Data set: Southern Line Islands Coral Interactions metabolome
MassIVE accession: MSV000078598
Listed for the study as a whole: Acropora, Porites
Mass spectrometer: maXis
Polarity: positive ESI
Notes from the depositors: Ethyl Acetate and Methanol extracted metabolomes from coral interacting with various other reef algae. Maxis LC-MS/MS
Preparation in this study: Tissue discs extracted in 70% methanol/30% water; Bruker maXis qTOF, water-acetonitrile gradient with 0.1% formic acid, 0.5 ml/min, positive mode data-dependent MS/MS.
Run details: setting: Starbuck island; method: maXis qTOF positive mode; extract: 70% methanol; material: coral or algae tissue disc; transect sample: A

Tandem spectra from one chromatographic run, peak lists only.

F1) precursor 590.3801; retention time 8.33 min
productMz = { 262.1415, 280.1526, 358.2007, 416.2019, 418.2116, 419.2191, 474.2878, 528.3304, 530.3446, 588.3516 };
intensity = { 961, 976, 651, 583, 636, 575, 787, 878, 984, 999 };

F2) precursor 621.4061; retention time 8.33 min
productMz = { 345.2052, 345.2437, 351.2285, 471.2841, 515.3278, 563.3482, 564.3445, 603.3818, 604.3783, 618.3860 };
intensity = { 364, 354, 606, 533, 417, 999, 558, 325, 354, 330 };

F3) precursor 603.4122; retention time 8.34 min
productMz = { 111.0793, 325.2046, 363.2077, 409.2701, 421.3598, 491.2804, 521.3966, 522.4048, 543.3772, 544.3764 };
intensity = { 304, 666, 294, 685, 406, 999, 485, 308, 926, 396 };

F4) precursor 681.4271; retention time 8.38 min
productMz = { 98.9785, 166.0972, 351.2279, 361.2756, 485.7648, 621.4021, 623.3541, 624.3927, 678.4097, 679.4630 };
intensity = { 624, 528, 739, 538, 576, 624, 576, 682, 999, 855 };

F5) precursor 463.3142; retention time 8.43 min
productMz = { 170.1201, 189.1600, 237.1086, 239.1417, 260.1790, 349.3156, 351.1757, 399.2919, 461.1848, 461.3296 };
intensity = { 788, 666, 711, 742, 772, 681, 999, 742, 817, 953 };

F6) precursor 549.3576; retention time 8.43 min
productMz = { 217.1181, 225.0739, 236.1380, 276.1573, 377.1934, 437.2093, 438.2274, 489.3176, 547.3582, 547.4252 };
intensity = { 451, 348, 382, 632, 999, 392, 465, 436, 828, 411 };

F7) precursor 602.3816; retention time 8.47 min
productMz = { 228.1355, 246.1446, 274.1432, 292.1530, 293.1571, 366.2252, 482.3318, 490.2404, 542.3453, 543.3567 };
intensity = { 384, 363, 568, 999, 266, 424, 224, 370, 639, 262 };

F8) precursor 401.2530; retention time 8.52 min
productMz = { 95.0832, 102.0675, 114.0100, 135.1182, 182.1827, 286.1830, 313.1994, 316.2430, 355.2480, 371.2194 };
intensity = { 762, 779, 779, 762, 847, 864, 813, 847, 999, 813 };

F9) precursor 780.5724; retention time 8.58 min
productMz = { 184.0738, 185.0740, 342.1779, 365.1453, 378.1847, 399.2652, 401.2483, 470.3007, 496.3463, 777.4459 };
intensity = { 999, 123, 38, 35, 52, 38, 55, 38, 64, 38 };

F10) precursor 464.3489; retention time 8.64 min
productMz = { 149.0985, 153.1004, 163.1136, 191.1055, 236.1575, 250.1412, 278.1459, 352.2081, 417.2031, 462.2988 };
intensity = { 426, 301, 301, 426, 378, 999, 368, 397, 306, 435 };

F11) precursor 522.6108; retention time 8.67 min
productMz = { 125.0945, 132.9864, 141.1457, 150.0966, 264.1199, 283.1234, 347.3025, 464.2675, 481.2614, 482.2424 };
intensity = { 373, 402, 402, 425, 999, 358, 447, 380, 663, 365 };

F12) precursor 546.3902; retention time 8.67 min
productMz = { 123.0881, 322.1735, 416.3450, 433.2491, 434.2536, 445.3596, 459.3635, 543.3938, 544.3697, 544.4028 };
intensity = { 525, 636, 535, 595, 858, 686, 535, 535, 999, 666 };

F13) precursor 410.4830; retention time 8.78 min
productMz = { 95.0889, 97.0632, 107.0841, 133.0990, 137.0989, 151.0706, 197.0812, 235.1300, 242.2818, 323.3504 };
intensity = { 369, 361, 384, 400, 377, 469, 384, 384, 999, 361 };

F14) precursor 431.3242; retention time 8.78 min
productMz = { 119.0478, 128.1111, 138.0629, 158.9629, 208.1145, 216.9287, 265.1110, 401.2673, 415.2901, 429.3354 };
intensity = { 642, 583, 737, 654, 595, 678, 630, 714, 654, 999 };

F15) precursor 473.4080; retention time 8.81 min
productMz = { 116.0505, 172.1181, 191.1003, 237.1883, 262.1088, 263.0430, 307.0996, 361.2224, 375.1652, 417.2244 };
intensity = { 613, 919, 625, 568, 704, 829, 568, 568, 602, 999 };

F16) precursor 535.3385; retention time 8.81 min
productMz = { 211.0603, 294.1360, 362.1654, 423.1891, 475.3017, 495.2621, 496.2723, 533.3268, 533.3671, 533.4293 };
intensity = { 433, 520, 360, 269, 269, 999, 392, 360, 484, 433 };

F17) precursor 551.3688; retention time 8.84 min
productMz = { 185.0780, 225.0782, 251.0870, 327.1018, 437.2135, 438.2144, 439.2297, 489.3223, 493.2833, 549.3386 };
intensity = { 125, 258, 113, 83, 203, 96, 190, 99, 83, 999 };

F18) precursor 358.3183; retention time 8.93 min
productMz = { 45.9905, 89.8757, 91.0550, 117.0649, 168.9929, 218.0530, 249.0988, 288.2438, 320.0805, 345.1998 };
intensity = { 712, 766, 999, 616, 821, 698, 643, 753, 684, 684 };

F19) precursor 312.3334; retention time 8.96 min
productMz = { 109.0680, 119.0849, 137.1292, 144.1411, 157.0139, 170.0556, 172.9749, 189.1276, 248.0886, 272.0753 };
intensity = { 754, 999, 943, 886, 886, 829, 792, 773, 999, 848 };

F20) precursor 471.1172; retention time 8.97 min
productMz = { 105.8685, 116.0526, 124.1195, 151.1516, 172.1151, 173.1203, 327.2708, 331.3015, 386.3115, 469.3310 };
intensity = { 170, 999, 180, 173, 699, 285, 188, 177, 260, 177 };

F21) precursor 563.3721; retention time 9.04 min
productMz = { 179.0739, 197.0792, 199.0947, 235.1296, 391.2088, 451.2230, 503.3268, 503.4376, 506.3400, 561.3590 };
intensity = { 440, 999, 459, 584, 515, 402, 716, 402, 377, 735 };

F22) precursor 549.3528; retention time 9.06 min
productMz = { 165.0544, 183.0652, 317.1689, 376.1855, 377.1952, 437.2091, 489.3148, 546.3736, 547.3756, 547.4222 };
intensity = { 802, 924, 979, 833, 479, 752, 540, 681, 777, 999 };

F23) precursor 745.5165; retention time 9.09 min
productMz = { 311.1161, 321.1598, 323.1126, 547.3239, 663.4922, 685.4839, 741.5009, 743.4539, 743.5301, 743.6567 };
intensity = { 214, 207, 409, 229, 222, 999, 225, 327, 413, 191 };

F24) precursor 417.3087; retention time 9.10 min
productMz = { 149.0299, 181.0852, 187.0118, 327.9762, 329.2029, 363.2869, 385.2697, 386.2732, 387.2819, 415.1899 };
intensity = { 169, 163, 175, 172, 163, 236, 999, 466, 191, 233 };

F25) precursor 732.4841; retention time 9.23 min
productMz = { 65.9297, 221.1441, 309.1304, 361.2117, 422.4925, 438.5098, 513.3928, 671.4733, 730.4505, 732.4731 };
intensity = { 139, 136, 134, 151, 136, 175, 170, 163, 170, 999 };

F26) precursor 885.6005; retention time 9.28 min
productMz = { 226.9543, 413.2651, 414.2673, 415.3642, 438.5010, 495.2993, 495.3657, 495.5509, 496.2990, 497.3203 };
intensity = { 86, 433, 163, 77, 222, 999, 102, 81, 465, 143 };

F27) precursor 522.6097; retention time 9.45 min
productMz = { 109.1004, 116.1084, 137.1021, 221.1141, 253.0976, 270.1641, 275.2572, 324.1416, 519.3295, 520.3420 };
intensity = { 586, 551, 666, 827, 999, 608, 608, 608, 838, 608 };

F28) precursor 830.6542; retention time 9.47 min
productMz = { 117.0880, 139.0728, 186.1206, 267.1634, 319.1486, 335.2765, 424.3601, 438.4980, 677.4908, 772.5135 };
intensity = { 653, 786, 653, 666, 653, 693, 679, 999, 706, 919 };

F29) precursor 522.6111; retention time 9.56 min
productMz = { 139.1526, 156.0701, 181.1224, 191.1833, 236.1636, 250.1484, 265.1049, 409.2773, 466.9182, 520.3935 };
intensity = { 356, 370, 545, 384, 524, 999, 594, 363, 363, 929 };

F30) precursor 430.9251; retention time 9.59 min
productMz = { 158.9645, 164.0745, 226.9522, 249.1899, 345.2325, 368.2088, 385.1618, 429.2680, 429.3380, 429.3717 };
intensity = { 442, 214, 999, 210, 227, 219, 210, 343, 279, 626 };
